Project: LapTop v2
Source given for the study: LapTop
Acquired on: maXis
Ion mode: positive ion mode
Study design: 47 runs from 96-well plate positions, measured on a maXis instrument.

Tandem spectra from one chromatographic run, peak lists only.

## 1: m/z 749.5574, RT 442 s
#Product m/z	Abundance %
747.499	100
746.952	21
746.534	29
746.491	22
745.533	25
670.430	26
582.840	21
536.810	21
535.359	21
449.323	41
441.304	21
431.203	21
419.239	26
419.195	24
349.188	26
307.118	30
297.122	25
276.245	21
207.099	27
191.100	21
171.103	25
135.080	22

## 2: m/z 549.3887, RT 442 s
#Product m/z	Abundance %
547.371	100
495.993	26
476.376	21
474.339	22
447.316	20
441.242	22
411.940	20
363.295	22
322.226	20
267.268	21
265.107	20
250.136	23
243.199	22
234.161	27
211.134	23
207.108	31
195.179	21
187.075	23
133.092	20
131.089	26
108.096	20
106.073	20

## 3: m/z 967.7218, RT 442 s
#Product m/z	Abundance %
965.641	44
965.569	19
964.676	23
964.628	22
964.533	18
963.614	22
900.767	17
639.193	17
611.414	20
537.383	19
521.333	28
505.348	18
496.359	49
495.364	100
493.350	18
449.325	27
428.328	19
420.285	18
405.019	18
401.264	21
209.084	17
175.149	18

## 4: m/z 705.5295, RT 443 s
#Product m/z	Abundance %
703.788	60
703.495	100
703.468	80
703.377	28
702.531	25
701.447	30
691.174	25
669.496	34
648.507	24
590.397	24
572.355	25
549.403	24
451.206	24
333.205	31
331.167	25
305.134	28
283.024	33
242.914	25
201.167	24
199.094	26
135.948	24
111.041	24

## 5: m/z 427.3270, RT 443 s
#Product m/z	Abundance %
425.321	100
398.352	33
351.319	29
283.138	34
278.930	34
273.241	31
263.191	30
243.286	36
217.199	30
216.183	27
209.087	38
191.001	35
187.143	33
184.889	30
173.093	59
172.106	47
166.128	28
158.067	31
107.086	33
106.073	34
105.069	64
94.071	30

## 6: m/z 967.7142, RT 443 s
#Product m/z	Abundance %
965.646	100
964.619	34
963.695	31
951.648	29
603.472	31
521.347	32
521.335	31
505.339	29
503.328	35
495.365	33
487.338	35
485.248	38
456.366	30
455.344	35
451.340	46
450.323	62
449.320	78
433.256	38
395.337	38
187.151	36
147.062	28
137.137	31

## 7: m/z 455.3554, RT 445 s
#Product m/z	Abundance %
330.152	71
315.163	100
271.206	72
254.206	67
215.143	67
212.091	64
210.138	67
206.902	64
195.104	61
185.134	96
174.147	81
173.133	69
161.139	68
145.104	74
141.062	71
137.003	61
135.113	61
121.130	81
121.103	69
107.087	75
100.057	67
95.086	78

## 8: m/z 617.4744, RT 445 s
#Product m/z	Abundance %
615.417	100
614.407	36
491.332	39
317.172	35
227.125	46

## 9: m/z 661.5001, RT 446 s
#Product m/z	Abundance %
659.771	41
659.439	100
658.443	24
606.479	16
575.398	32
524.984	18
516.552	16
515.364	16
506.364	18
471.294	16
417.244	17
409.178	23
378.293	29
361.223	16
333.169	43
275.193	20
271.301	19
227.121	19
209.080	25
167.105	15
143.073	17
105.080	15

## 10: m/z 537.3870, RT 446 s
#Product m/z	Abundance %
535.392	83
535.358	100
534.395	27
530.108	33
447.323	28
377.902	26
367.327	28
340.174	31
327.286	26
317.240	30
307.251	25
301.820	25
225.118	62
224.093	28
211.094	49
209.075	26
171.116	28
155.106	30
128.008	28
110.071	26
107.083	34
94.036	25

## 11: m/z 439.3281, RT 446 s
#Product m/z	Abundance %
437.329	72
437.253	81
419.461	67
381.324	68
345.162	76
271.160	68
259.132	100
246.757	74
229.034	96
221.197	94
215.803	70
215.178	80
208.154	91
202.178	89
187.143	78
179.105	83
175.151	89
160.123	70
150.141	80
133.056	68
120.086	93
109.074	91

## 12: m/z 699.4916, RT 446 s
#Product m/z	Abundance %
697.770	33
697.481	100
697.299	31
696.479	79
696.445	37
695.467	62
679.464	34
674.477	35
674.436	31
662.201	30
652.783	31
643.417	30
583.013	37
567.365	32
531.371	50
433.253	30
431.215	30
430.765	32
399.207	30
231.019	32
195.102	32
151.078	42

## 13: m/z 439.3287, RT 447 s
#Product m/z	Abundance %
437.315	98
397.312	83
375.402	78
343.071	67
326.994	67
286.103	67
223.105	77
201.136	73
198.138	83
191.768	88
183.109	100
167.141	63
163.155	63
163.111	78
151.998	73
146.193	75
144.092	87
135.119	63
129.069	83
109.101	82
86.120	92
68.992	82

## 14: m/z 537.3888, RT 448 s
#Product m/z	Abundance %
535.365	100
534.383	44
492.337	25
449.230	21
423.732	21
401.258	21
398.316	21
392.132	24
353.267	26
329.300	21
278.144	22
271.190	24
233.109	24
227.124	21
212.106	21
211.096	22
191.103	24
165.165	24
136.087	24
126.094	23
107.048	23
105.846	24

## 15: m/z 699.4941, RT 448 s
#Product m/z	Abundance %
697.469	93
697.188	29
696.483	100
696.301	30
695.468	37
683.484	34
680.705	34
677.104	28
674.415	37
652.829	31
643.439	31
633.429	38
568.033	34
547.398	29
513.376	36
483.379	34
445.247	59
318.109	29
225.118	30
186.121	32
163.112	46
153.116	28

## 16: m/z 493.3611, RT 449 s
#Product m/z	Abundance %
491.347	33
490.314	32
454.336	27
453.434	21
453.335	100
428.329	16
375.795	18
317.209	15
313.265	27
269.908	16
254.225	18
223.094	18
215.187	16
211.065	17
207.131	16
181.080	30
177.165	17
175.106	18
172.088	19
153.089	17
132.081	15
97.925	20

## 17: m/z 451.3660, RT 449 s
#Product m/z	Abundance %
449.281	39
339.236	42
311.683	39
241.197	42
214.164	41
207.219	38
205.201	42
203.178	62
201.166	44
199.151	59
187.145	75
186.138	38
173.132	71
169.106	39
159.093	39
145.103	50
133.100	97
131.085	56
119.085	100
109.101	39
93.071	42
64.007	38

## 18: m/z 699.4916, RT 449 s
#Product m/z	Abundance %
697.939	38
697.553	32
697.471	100
696.492	70
695.453	41
687.423	23
677.104	23
609.608	22
584.527	26
483.370	40
401.232	47
321.982	24
301.143	23
274.208	21
227.131	22
226.952	21
225.130	24
180.861	29
173.104	21
126.063	23
92.024	21
80.996	22

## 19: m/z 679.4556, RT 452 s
#Product m/z	Abundance %
677.447	84
677.430	71
676.459	27
675.931	26
675.477	18
521.377	20
506.346	33
505.352	73
491.410	19
491.335	100
484.379	19
483.363	19
469.353	38
424.202	26
423.197	77
227.129	21
213.105	31
211.096	38
209.077	28
197.077	68
191.108	20
157.085	33

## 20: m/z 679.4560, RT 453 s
#Product m/z	Abundance %
677.457	100
676.479	33
676.440	36
661.441	24
506.350	41
505.347	84
492.338	33
491.337	37
425.203	24
424.200	51
423.199	67
421.201	23
355.866	24
261.148	24
227.133	40
213.115	46
212.099	24
211.099	51
197.085	40
189.107	30
157.083	24
111.082	35

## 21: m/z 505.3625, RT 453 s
#Product m/z	Abundance %
503.376	71
503.332	73
428.346	66
427.336	81
421.382	53
401.764	51
366.117	65
360.288	49
349.235	48
348.251	51
284.813	48
264.240	64
249.107	71
209.125	100
208.008	54
181.045	55
178.090	52
169.057	48
158.044	52
125.091	51
119.082	55
111.085	55

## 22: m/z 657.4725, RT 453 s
#Product m/z	Abundance %
654.680	73
484.376	71
469.363	100
431.381	58
411.359	65
402.211	82
401.213	92
381.227	86
377.192	82
359.218	96
317.171	60
305.154	68
227.124	100
215.129	77
213.111	93
171.099	92
157.086	78
139.075	83
134.019	59
107.084	98
97.108	65
93.069	83

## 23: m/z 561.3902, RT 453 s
#Product m/z	Abundance %
559.411	17
559.366	32
559.277	21
522.690	18
517.375	16
493.367	22
493.350	15
493.340	18
482.385	14
392.239	17
386.358	16
305.134	20
277.147	17
250.115	23
249.108	100
239.243	13
233.123	22
173.097	13
121.106	14
111.079	14
97.092	15
97.066	15

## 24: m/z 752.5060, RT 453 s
#Product m/z	Abundance %
750.501	89
749.814	34
749.493	100
749.401	54
749.000	48
748.491	55
737.484	32
716.193	32
665.655	32
665.409	37
661.429	36
563.326	34
507.359	48
505.351	33
450.226	30
439.240	32
430.204	31
421.231	39
353.302	84
329.650	31
137.099	30
95.982	36

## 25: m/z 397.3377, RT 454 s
#Product m/z	Abundance %
391.798	58
361.221	54
333.209	59
327.228	68
326.193	74
317.163	59
311.286	55
285.915	65
261.062	67
243.212	64
230.146	62
220.142	96
199.146	100
193.104	72
179.995	55
171.137	57
168.995	61
168.099	55
115.063	70
99.043	83
82.941	62
61.969	64

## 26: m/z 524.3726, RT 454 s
#Product m/z	Abundance %
522.677	26
522.384	60
522.334	47
521.377	100
487.337	48
486.366	32
484.342	26
483.345	70
476.954	26
471.355	26
469.897	25
467.860	27
466.193	28
419.514	25
346.783	26
322.247	26
313.272	36
266.079	26
254.146	26
217.125	29
209.119	27
170.046	26

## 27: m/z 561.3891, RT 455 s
#Product m/z	Abundance %
559.437	15
559.385	25
479.150	14
447.332	14
438.295	15
435.267	16
403.264	14
389.250	14
347.183	13
319.215	13
313.271	14
306.143	21
305.135	92
250.115	24
249.110	100
235.099	15
220.042	13
159.114	18
121.063	14
117.068	13
108.953	14
98.108	14

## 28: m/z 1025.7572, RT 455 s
#Product m/z	Abundance %
1023.689	63
1023.002	37
1022.678	54
1021.730	43
732.511	37
686.440	36
679.450	39
601.475	35
587.389	35
562.380	50
561.381	66
551.267	39
549.410	36
549.374	48
547.347	49
506.360	56
505.351	100
493.337	45
458.372	35
317.169	43
280.201	35
226.956	52

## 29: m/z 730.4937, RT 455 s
#Product m/z	Abundance %
728.497	100
728.223	13
727.464	25
726.795	14
726.497	13
718.455	13
717.711	13
714.220	13
711.453	13
711.206	14
708.936	13
708.484	12
699.437	13
683.952	12
665.494	29
605.385	12
540.382	12
487.311	14
472.271	12
401.330	12
333.285	12
227.130	13

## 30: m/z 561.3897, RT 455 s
#Product m/z	Abundance %
559.384	23
559.083	16
558.486	16
558.403	15
525.353	14
524.362	14
519.331	14
447.273	20
389.291	13
335.147	14
331.203	13
313.279	13
305.136	29
289.166	13
272.209	13
254.815	14
251.128	18
250.111	14
249.110	100
203.135	13
145.125	16
47.898	15
